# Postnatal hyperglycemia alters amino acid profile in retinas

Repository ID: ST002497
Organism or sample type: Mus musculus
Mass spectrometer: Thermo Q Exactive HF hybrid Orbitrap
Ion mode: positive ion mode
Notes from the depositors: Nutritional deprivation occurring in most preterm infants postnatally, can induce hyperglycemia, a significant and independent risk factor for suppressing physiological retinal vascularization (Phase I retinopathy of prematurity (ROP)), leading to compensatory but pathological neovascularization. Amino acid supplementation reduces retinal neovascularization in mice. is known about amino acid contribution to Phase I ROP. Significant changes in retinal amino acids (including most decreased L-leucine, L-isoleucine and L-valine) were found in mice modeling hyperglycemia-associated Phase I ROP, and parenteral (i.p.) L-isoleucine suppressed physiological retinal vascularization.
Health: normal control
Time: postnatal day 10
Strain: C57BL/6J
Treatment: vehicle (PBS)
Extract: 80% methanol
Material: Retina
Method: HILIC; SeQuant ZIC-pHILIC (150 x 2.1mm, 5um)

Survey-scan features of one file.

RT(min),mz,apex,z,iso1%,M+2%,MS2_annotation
14.66,126.1026,3.6e6,1,5,-,
14.77,104.1264,2.3e6,-,-,-,
14.86,131.1178,1.2e6,1,4,-,
15.10,215.0158,3.0e6,1,5,1,
15.15,104.0710,5.7e5,1,4,-,
15.30,156.0766,1.1e6,1,5,-,histidine; C6H9N3O2 [M+H]+
16.02,175.1439,4.7e6,1,9,-,
16.18,203.1500,1.2e7,1,8,-,
16.71,86.0970,4.8e6,1,6,-,
16.71,128.9536,7.9e5,-,-,-,
16.73,298.1870,5.6e5,1,12,3,
16.92,179.1283,6.9e5,2,17,-,
16.95,357.2490,5.8e5,1,17,2,
16.95,366.0402,5.2e5,-,-,-,
16.97,189.1595,9.0e6,1,10,-,
16.97,383.1289,1.8e6,1,13,2,
17.02,322.0764,1.8e7,1,12,2,
17.02,367.1340,4.9e6,1,13,2,
17.02,665.1281,3.8e6,1,22,6,
17.02,304.0659,8.7e5,1,10,-,C11H14NO9+
17.05,344.0582,9.6e6,1,12,2,C11H15NNaO10+
17.05,360.0321,5.1e5,1,12,7,
17.09,100.1125,4.0e6,1,6,-,
17.60,133.0971,6.5e6,1,6,-,
17.60,116.0708,3.6e6,-,-,-,
17.60,115.0869,8.4e5,1,5,-,
17.99,189.1344,1.2e6,1,6,-,C7H17N4O2+
18.11,161.1282,3.6e6,1,6,-,N-Methyllysine; C7H16N2O2 [M+H]+
18.11,112.0872,2.8e6,-,-,-,
18.25,137.0708,7.5e6,1,8,-,
18.32,123.5944,7.2e5,-,-,-,
18.36,246.1808,9.9e6,1,12,-,
18.43,128.9536,1.1e6,-,-,-,
19.10,191.0764,1.2e6,-,-,-,
19.15,191.1023,1.3e6,-,-,-,
19.15,293.2177,5.5e5,1,11,-,
19.17,147.1125,4.8e7,1,7,-,
19.17,130.0862,1.2e7,1,6,-,
19.17,169.0944,3.6e6,1,4,-,
19.23,155.1267,2.7e6,-,-,-,
19.25,84.0813,4.0e6,-,-,-,
19.25,358.1999,7.9e5,-,-,-,
19.85,139.0178,5.7e5,-,-,-,
20.08,175.0762,5.1e5,1,7,-,
20.14,175.1186,5.7e7,1,7,-,
20.14,197.1006,1.2e6,-,-,-,Arginine; C6H14N4O2 [M+Na]+
20.14,176.1159,7.8e5,1,5,-,
20.14,219.0825,4.8e5,1,6,-,
20.21,185.1269,8.4e6,1,0,-,
20.21,175.1612,5.0e5,1,5,-,
20.21,219.1084,4.7e5,1,8,-,
20.23,130.0975,6.0e5,-,-,-,
20.23,175.1604,5.3e5,1,5,-,
20.36,175.0773,4.8e5,-,-,-,
20.66,189.1344,2.8e6,1,7,-,Homoarginine; C7H16N4O2 [M+H]+
22.57,74.0971,1.5e6,-,-,-,
24.45,74.0971,2.0e6,-,-,-,
24.54,234.9173,4.6e6,1,2,1,
24.54,106.9718,1.8e6,-,-,-,
24.54,380.8997,9.0e5,1,5,-,
24.54,105.0426,7.5e5,-,-,-,
24.54,358.9178,7.4e5,1,5,-,
24.54,212.9354,5.8e5,-,-,-,
24.54,526.8829,5.5e5,-,-,-,
24.56,128.9534,4.0e7,1,1,1,
24.56,168.9456,8.3e6,1,1,1,
24.56,296.9176,1.8e6,1,3,2,
24.56,274.9096,1.7e6,1,2,2,
24.56,318.8995,1.1e6,1,3,2,
24.56,274.9355,9.6e5,1,3,2,
24.56,340.8815,5.7e5,-,-,-,
24.93,184.9198,4.9e5,-,-,-,
24.96,144.9273,2.4e6,1,1,7,
25.06,78.9563,1.3e6,-,-,-,
25.24,160.9011,3.1e6,-,-,-,
25.38,79.9903,9.0e5,1,2,8,
25.40,176.8750,3.1e7,1,1,23,
25.40,94.9300,2.5e7,-,-,-,
25.40,276.8310,2.1e6,1,2,27,
25.40,138.9192,1.8e6,-,-,-,
25.40,338.8314,1.7e6,1,3,27,
25.40,232.8413,1.6e6,1,1,25,
25.40,314.7868,1.3e6,1,2,35,
25.40,376.7871,1.2e6,1,4,33,
25.40,438.7877,8.0e5,1,5,32,
25.43,96.9281,4.1e6,-,-,-,
25.43,180.8712,4.8e5,-,-,-,
25.47,250.0505,1.0e6,1,7,5,
26.14,144.9274,1.0e6,1,1,6,
